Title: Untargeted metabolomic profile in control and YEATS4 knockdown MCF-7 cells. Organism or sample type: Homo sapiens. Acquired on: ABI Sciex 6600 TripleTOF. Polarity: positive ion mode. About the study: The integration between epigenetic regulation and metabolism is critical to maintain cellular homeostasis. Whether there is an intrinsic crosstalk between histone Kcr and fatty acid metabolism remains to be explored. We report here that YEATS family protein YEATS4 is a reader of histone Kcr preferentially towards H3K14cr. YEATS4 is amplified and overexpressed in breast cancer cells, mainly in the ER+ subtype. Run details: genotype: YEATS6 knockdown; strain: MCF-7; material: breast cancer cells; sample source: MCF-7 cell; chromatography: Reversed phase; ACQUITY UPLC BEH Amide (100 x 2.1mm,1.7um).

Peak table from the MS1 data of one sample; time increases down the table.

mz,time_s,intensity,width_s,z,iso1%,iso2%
211.127,132,1.2e4,5,1,25,-
722.564,132,5.1e3,10,-,-,-
724.521,132,4.9e3,4,1,39,-
712.522,132,4.2e3,5,1,48,-
723.566,132,4.2e3,3,-,-,-
724.027,132,3.3e3,3,1,30,-
576.529,132,3.2e3,3,1,36,-
298.359,132,2.3e3,11,1,32,-
811.516,132,2.0e3,3,1,55,-
663.482,132,1.5e3,14,-,-,-
603.567,132,1.5e3,4,-,-,-
714.539,133,1.3e4,4,1,53,-
575.527,133,3.0e3,5,-,-,-
648.452,133,2.6e3,6,-,-,-
131.072,133,1.9e3,45,-,-,-
237.207,133,1.7e3,6,-,-,-
328.224,133,4.7e3,8,1,25,-
158.065,133,4.4e3,17,-,-,-
710.505,133,4.0e3,6,1,69,-
132.085,133,3.7e3,7,-,-,-
622.434,133,2.4e3,8,1,34,-
309.139,133,2.1e3,9,-,-,-
280.173,133,1.9e3,40,-,-,-
791.590,133,1.6e3,4,-,-,-
263.095,134,1.1e4,9,1,25,-
385.289,134,4.9e3,3,1,30,-
698.505,134,4.5e3,3,1,49,-
547.495,134,4.1e3,3,-,-,-
246.252,134,3.7e3,3,-,-,-
510.472,134,3.1e3,5,1,42,-
674.506,134,3.0e3,3,1,46,-
256.310,134,2.6e3,9,-,-,-
265.114,134,2.2e3,16,-,-,-
309.136,134,2.1e3,6,-,-,-
579.289,134,1.8e3,4,-,-,-
204.094,134,1.8e3,5,-,-,-
346.345,134,1.6e3,4,-,-,-
686.506,134,1.6e3,5,1,44,-
549.510,134,1.5e3,5,1,48,-
180.094,134,1.4e3,5,-,-,-
